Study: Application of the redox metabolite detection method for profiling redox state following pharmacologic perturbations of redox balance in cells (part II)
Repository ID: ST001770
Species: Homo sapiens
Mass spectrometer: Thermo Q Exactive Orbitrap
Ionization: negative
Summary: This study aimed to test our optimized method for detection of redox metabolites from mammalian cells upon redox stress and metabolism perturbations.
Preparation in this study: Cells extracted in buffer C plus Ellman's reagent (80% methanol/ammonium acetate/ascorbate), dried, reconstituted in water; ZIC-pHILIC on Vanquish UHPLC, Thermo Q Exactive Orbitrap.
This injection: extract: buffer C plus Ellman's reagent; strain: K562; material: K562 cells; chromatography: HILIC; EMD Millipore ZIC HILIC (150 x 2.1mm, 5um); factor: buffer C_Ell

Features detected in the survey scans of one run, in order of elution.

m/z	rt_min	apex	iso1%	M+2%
700.971	12.36	8.4e4	-	-
398.956	12.36	5.6e4	-	-
402.047	12.38	5.6e4	-	-
94.981	12.40	1.0e6	-	-
304.079	12.40	1.9e5	13	-
360.971	12.44	4.7e5	9	5
458.950	12.44	1.4e5	14	-
286.068	12.44	6.9e4	-	-
251.042	12.44	6.7e4	-	-
370.004	12.44	6.3e4	-	-
249.150	12.44	5.6e4	-	-
131.083	12.47	2.7e5	-	-
213.002	12.47	8.5e4	-	-
122.968	12.47	7.6e4	-	-
158.944	12.47	7.2e4	-	-
194.947	12.51	1.1e5	-	-
288.918	12.51	9.9e4	-	-
310.979	12.51	9.8e4	-	-
156.943	12.51	8.0e4	-	-
152.927	12.51	6.8e4	-	-
244.997	12.53	1.3e5	-	-
422.088	12.54	4.9e5	17	-
286.920	12.54	1.5e5	-	-
251.970	12.54	6.7e4	-	-
390.982	12.54	5.7e4	-	-
128.035	12.58	1.0e6	-	-
339.928	12.58	1.7e5	-	-
247.010	12.58	6.7e4	-	-
263.475	12.58	5.9e4	-	-
264.161	12.62	1.3e5	5	-
399.011	12.62	1.2e5	-	-
112.988	12.62	1.0e5	-	-
492.877	12.62	9.7e4	-	-
444.070	12.62	7.1e4	-	-
458.903	12.65	9.9e5	17	51
124.994	12.65	5.2e5	-	-
166.054	12.65	3.6e5	-	-
80.965	12.65	2.9e5	-	-
336.879	12.65	1.4e5	-	-
220.972	12.65	1.1e5	-	-
333.911	12.65	1.0e5	-	-
367.053	12.65	9.2e4	-	-
409.075	12.65	8.2e4	-	-
395.925	12.65	7.8e4	-	-
294.985	12.65	7.0e4	-	-
197.970	12.69	6.0e5	-	-
198.017	12.69	5.4e5	-	-
138.986	12.69	4.0e5	-	-
275.018	12.69	2.3e5	-	-
440.945	12.69	2.2e5	-	-
538.922	12.69	2.0e5	-	-
325.185	12.69	1.9e5	-	-
434.928	12.69	1.9e5	-	-
581.948	12.69	1.6e5	5	-
532.904	12.69	1.5e5	-	-
283.265	12.69	1.4e5	-	-
221.964	12.69	1.3e5	-	-
415.923	12.69	1.1e5	-	-
235.171	12.69	1.1e5	-	-
652.866	12.69	1.1e5	-	-
336.888	12.69	1.0e5	-	-
480.931	12.69	1.0e5	-	-
438.950	12.69	1.0e5	-	-
297.912	12.69	9.5e4	-	-
317.946	12.73	7.4e5	-	-
135.986	12.73	7.2e5	-	-
136.994	12.73	6.6e5	-	-
98.490	12.73	4.6e5	-	-
73.030	12.73	3.3e5	-	-
639.941	12.73	1.9e5	16	-
420.958	12.73	1.5e5	-	-
395.969	12.73	1.4e5	-	-
257.966	12.73	1.4e5	-	-
411.996	12.73	1.2e5	-	-
633.924	12.75	7.2e4	19	16
169.992	12.76	6.9e5	-	-
168.984	12.76	3.5e5	-	-
264.161	12.76	2.0e5	-	-
226.018	12.76	1.5e5	-	-
249.150	12.76	1.4e5	-	-
437.906	12.76	1.3e5	-	-
306.986	12.76	1.2e5	-	-
250.145	12.76	1.2e5	-	-
617.947	12.76	1.0e5	-	-
147.030	12.80	6.4e5	-	-
197.968	12.80	5.0e5	-	-
154.004	12.80	3.8e5	-	-
167.989	12.80	3.2e5	-	-
419.967	12.80	2.8e5	-	-
123.995	12.80	1.6e5	-	-
317.937	12.80	1.3e5	-	-
239.060	12.80	1.1e5	-	-
235.171	12.80	1.1e5	-	-
143.108	12.83	6.4e5	-	-
198.062	12.83	5.2e5	-	-
197.954	12.83	3.8e5	-	-
259.961	12.83	2.7e5	-	-
253.944	12.83	2.0e5	-	-
337.042	12.83	1.8e5	6	-
112.052	12.83	1.8e5	-	-
251.470	12.83	1.4e5	-	-
308.058	12.83	1.2e5	-	-
256.236	12.83	9.2e4	-	-
602.921	12.83	9.1e4	-	-
257.981	12.83	8.0e4	-	-
482.979	12.83	7.4e4	-	-
293.937	12.83	6.9e4	-	-
402.996	12.87	1.9e5	-	-
134.047	12.87	1.6e5	-	-
87.045	12.87	1.6e5	-	-
76.970	12.87	1.4e5	-	-
249.150	12.87	8.6e4	-	-
396.961	12.87	8.3e4	8	49
251.962	12.87	7.3e4	-	-
503.944	12.87	6.7e4	-	-
241.145	12.87	6.6e4	-	-
294.994	12.87	6.0e4	-	-
361.912	12.87	5.6e4	-	-
271.473	12.91	2.2e5	-	-
698.990	12.91	1.5e5	-	-
569.480	12.91	1.0e5	-	-
198.064	12.91	1.0e5	-	-
239.060	12.91	9.5e4	-	-
362.052	12.91	7.9e4	-	-
143.072	12.91	7.5e4	-	-
272.472	12.91	6.4e4	-	-
220.972	12.91	5.9e4	-	-
543.950	12.94	5.8e5	-	-
78.959	12.94	3.0e5	-	-
559.932	12.94	1.8e5	-	-
227.202	12.94	1.6e5	-	-
193.024	12.94	1.3e5	-	-
543.970	12.94	1.2e5	-	-
113.024	12.94	1.2e5	-	-
171.103	12.94	1.2e5	-	-
622.995	12.94	1.1e5	-	-
129.056	12.94	1.1e5	-	-
212.003	12.94	1.1e5	-	-
523.988	12.94	9.7e4	-	-
565.935	12.94	9.0e4	-	-
323.029	12.94	7.8e4	-	-
527.957	12.94	7.5e4	-	-
158.127	12.94	6.6e4	-	-
442.018	12.96	1.9e5	-	-
601.011	12.98	3.5e5	15	8
125.025	12.98	1.4e5	-	-
182.010	12.98	1.3e5	-	-
88.004	12.98	1.2e5	-	-
81.046	12.98	1.2e5	-	-
641.944	12.98	1.0e5	-	-
545.951	12.98	9.8e4	-	-
168.991	12.98	7.0e4	-	-
111.020	12.98	6.0e4	-	-
216.015	13.01	7.2e5	9	-
522.987	13.01	3.1e5	-	-
172.025	13.01	1.7e5	-	-
251.470	13.01	6.7e4	-	-
271.974	13.01	5.6e4	-	-
116.983	13.05	5.9e5	-	-
286.920	13.05	1.7e5	7	56
544.954	13.05	1.3e5	-	-
386.034	13.05	1.0e5	-	-
122.033	13.05	8.4e4	-	-
581.914	13.05	7.7e4	7	-
118.005	13.05	7.2e4	-	-
641.935	13.05	5.7e4	-	-
361.042	13.11	3.7e5	12	-
349.042	13.12	9.5e4	18	-
161.046	13.12	8.7e4	-	-
161.009	13.12	7.7e4	-	-
240.054	13.16	1.0e5	-	-
174.947	13.16	5.8e4	-	-
228.932	13.20	7.9e4	-	-
121.030	13.23	9.9e5	-	-
122.968	13.23	1.6e5	-	-
156.943	13.23	1.5e5	-	-
295.886	13.23	1.1e5	-	-
74.025	13.23	6.9e4	-	-
260.893	13.23	6.9e4	-	-
189.004	13.27	6.4e5	10	-
198.004	13.27	3.7e5	-	-
158.944	13.27	1.3e5	-	-
224.916	13.27	1.2e5	-	-
118.952	13.27	1.2e5	-	-
222.915	13.27	9.6e4	-	-
152.927	13.27	9.3e4	-	-
220.900	13.27	7.2e4	-	-
162.960	13.27	6.0e4	-	-
297.883	13.29	7.8e4	-	-
188.940	13.31	1.4e5	-	-
192.920	13.31	1.0e5	-	-
367.053	13.31	7.6e4	-	-
131.035	13.31	5.8e4	-	-
94.981	13.34	9.6e5	-	-
198.918	13.38	6.0e4	-	-
153.067	13.42	2.0e5	-	-
216.929	13.42	1.6e5	-	-
327.032	13.42	6.2e4	-	-
313.186	13.45	2.1e5	10	-
115.004	13.45	1.9e5	-	-
135.971	13.45	1.5e5	-	-
133.014	13.45	1.4e5	-	-
285.038	13.45	8.0e4	-	-
287.039	13.47	9.4e4	-	-
147.030	13.49	4.3e5	-	-
176.028	13.49	3.9e5	18	-
265.057	13.49	2.7e5	8	-
187.966	13.49	1.5e5	-	-
385.017	13.49	7.2e4	-	-
153.113	13.49	6.6e4	-	-
142.999	13.49	6.2e4	-	-
347.026	13.51	4.4e5	15	2
121.030	13.53	9.9e5	-	-
96.970	13.53	8.7e5	-	-
185.091	13.53	1.5e5	-	-
223.088	13.53	9.9e4	-	-
128.035	13.56	8.0e5	-	-
143.108	13.56	5.5e5	-	-
440.023	13.56	2.4e5	12	-
229.959	13.56	2.2e5	-	-
110.025	13.56	1.2e5	-	-
219.066	13.56	1.1e5	-	-
146.046	13.56	7.9e4	-	-
337.042	13.56	7.4e4	-	-
203.089	13.56	6.0e4	-	-
240.052	13.58	5.0e5	12	-
364.027	13.58	2.4e5	-	-
462.005	13.58	1.5e5	-	-
663.117	13.58	1.1e5	23	-
483.986	13.58	6.8e4	-	-
342.045	13.60	9.7e5	13	3
216.052	13.60	2.2e5	-	-
159.528	13.60	1.9e5	-	-
386.009	13.60	7.9e4	28	-
172.062	13.60	5.7e4	-	-
127.004	13.63	1.4e5	-	-
358.010	13.63	8.7e4	-	-
559.983	13.63	5.6e4	-	-
147.030	13.67	3.8e5	-	-
264.952	13.67	1.3e5	-	-
94.981	13.71	1.0e6	-	-
224.916	13.78	1.1e5	-	-
222.915	13.78	9.1e4	-	-
228.932	13.78	8.1e4	-	-
78.959	13.85	1.8e5	-	-
315.046	13.85	1.3e5	-	-
301.051	13.85	1.1e5	-	-
413.023	13.85	5.7e4	-	-
91.022	13.89	7.9e5	-	-
121.030	13.89	7.8e5	-	-
341.192	13.89	6.3e4	-	-
128.035	13.93	7.2e5	7	-
156.078	13.93	4.9e5	-	-
235.079	13.93	2.1e5	10	-
279.069	13.93	6.7e4	-	-
391.041	13.93	6.6e4	-	-
295.034	13.93	5.8e4	-	-
293.063	13.94	4.6e5	-	-
565.155	13.94	6.2e4	-	-
663.272	13.94	5.9e4	-	-
147.030	13.96	4.7e5	-	-
489.158	13.96	1.3e5	22	-
641.291	13.96	1.2e5	-	-
421.227	13.96	8.7e4	-	-
543.170	13.96	6.1e4	-	-
91.022	14.00	8.4e5	-	-
80.965	14.00	2.2e5	-	-
238.128	14.00	6.1e4	-	-
163.025	14.00	6.0e4	-	-
271.081	14.02	3.5e5	-	-
566.297	14.02	7.6e4	31	-
143.108	14.03	5.6e5	-	-
154.062	14.03	3.4e5	-	-
173.096	14.03	2.8e5	-	-
173.115	14.03	1.2e5	-	-
112.988	14.03	1.0e5	-	-
815.403	14.03	8.9e4	-	-
557.306	14.03	6.6e4	-	-
761.390	14.03	6.5e4	-	-
173.091	14.03	5.6e4	-	-
565.294	14.07	3.5e5	-	-
445.194	14.07	3.5e5	-	-
173.112	14.07	3.2e5	-	-
717.426	14.07	3.2e5	36	-
543.312	14.07	2.9e5	-	-
145.014	14.07	2.1e5	-	-
251.094	14.07	1.7e5	20	-
385.163	14.07	1.5e5	14	-
170.997	14.07	1.2e5	-	-
127.999	14.07	1.0e5	-	-
188.020	14.07	1.0e5	-	-
173.117	14.07	9.5e4	-	-
205.160	14.07	9.5e4	-	-
223.029	14.07	9.2e4	-	-
124.040	14.07	6.6e4	-	-
733.391	14.07	6.4e4	-	-
581.259	14.07	6.4e4	-	-
173.165	14.07	6.1e4	-	-
131.088	14.07	5.9e4	-	-
195.051	14.07	5.8e4	-	-
118.051	14.07	5.6e4	-	-
619.308	14.09	6.2e5	21	4
348.221	14.09	3.4e5	11	-
559.276	14.09	1.7e5	-	-
169.098	14.11	2.7e5	-	-
869.557	14.11	1.4e5	43	-
891.538	14.11	1.2e5	63	-
294.135	14.11	9.8e4	26	-
531.336	14.11	7.5e4	-	-
98.025	14.11	7.4e4	-	-
132.080	14.11	7.4e4	-	-
95.980	14.11	6.9e4	-	-
77.274	14.11	6.3e4	-	-
83.014	14.11	6.1e4	-	-
347.122	14.11	5.9e4	-	-
187.098	14.11	5.8e4	-	-
522.331	14.14	9.6e5	15	-
174.102	14.14	7.2e5	8	-
132.086	14.14	5.4e5	13	-
93.035	14.14	1.1e5	-	-
967.534	14.14	1.0e5	-	-
719.402	14.14	1.0e5	-	-
755.374	14.14	9.2e4	-	-
739.408	14.14	8.9e4	41	-
989.515	14.14	6.6e4	-	-
544.313	14.14	6.3e4	-	-
913.519	14.14	6.1e4	-	-
190.036	14.14	5.6e4	-	-
696.446	14.16	6.1e5	24	-
294.180	14.16	5.9e4	-	-
235.122	14.18	2.8e5	-	-
183.113	14.18	2.7e5	-	-
173.113	14.18	2.5e5	-	-
112.988	14.18	1.0e5	-	-
128.035	14.21	8.1e5	-	-
237.125	14.21	4.5e5	-	-
89.024	14.21	3.6e5	-	-
173.097	14.21	3.1e5	-	-
73.030	14.21	3.0e5	-	-
114.056	14.21	2.0e5	-	-
101.061	14.21	1.9e5	-	-
433.175	14.21	1.2e5	27	-
71.014	14.21	1.1e5	-	-
384.193	14.21	9.5e4	-	-
369.188	14.21	8.3e4	-	-
144.111	14.21	5.8e4	-	-
370.203	14.23	3.3e5	-	-
174.017	14.25	7.3e4	-	-
293.176	14.27	3.1e5	-	-
239.140	14.29	9.2e4	-	-
467.176	14.31	1.5e5	13	-
391.181	14.32	2.4e5	17	-
91.022	14.36	8.1e5	3	3
178.060	14.36	3.5e5	8	-
115.077	14.36	3.3e5	8	-
229.062	14.36	2.6e5	-	-
489.158	14.36	1.5e5	-	-
213.085	14.36	1.1e5	-	-
115.040	14.36	1.1e5	-	-
407.145	14.36	8.7e4	15	-
587.275	14.36	6.5e4	31	-
128.035	14.39	7.7e5	-	-
235.079	14.39	2.6e5	-	-
413.163	14.39	5.9e4	-	-
172.958	14.43	1.1e5	-	-
315.046	14.47	1.4e5	-	-
279.069	14.47	7.7e4	-	-
337.028	14.47	6.8e4	-	-
301.051	14.52	1.2e5	-	-
295.034	14.52	1.0e5	-	-
96.970	14.54	7.1e5	-	-
138.020	14.54	1.4e5	-	-
335.027	14.54	5.6e4	-	-
121.030	14.61	6.3e5	-	-
213.982	14.61	2.7e5	-	-
187.120	14.65	1.4e5	10	-
216.929	14.69	9.6e4	-	-
91.022	14.72	7.6e5	-	-
121.030	14.76	6.9e5	-	-
78.959	14.76	1.4e5	-	-
194.906	14.76	7.4e4	-	-
94.993	14.80	2.8e5	-	-
116.929	14.80	1.1e5	-	-
360.971	14.80	6.2e4	-	-
152.927	14.83	9.3e4	-	-
96.970	14.87	6.3e5	-	-
143.108	14.87	5.2e5	-	-
112.937	14.90	7.5e4	-	-
128.035	14.94	5.9e5	-	-
94.993	15.01	2.9e5	-	-
118.952	15.05	1.1e5	-	-
339.201	15.09	6.8e4	-	-
121.030	15.12	7.9e5	-	-
115.077	15.20	2.9e5	-	-
121.030	15.23	6.2e5	-	-
94.993	15.23	3.4e5	-	-
280.874	15.23	6.4e4	-	-
158.944	15.27	1.4e5	-	-
258.892	15.27	7.4e4	-	-
78.959	15.34	1.2e5	-	-
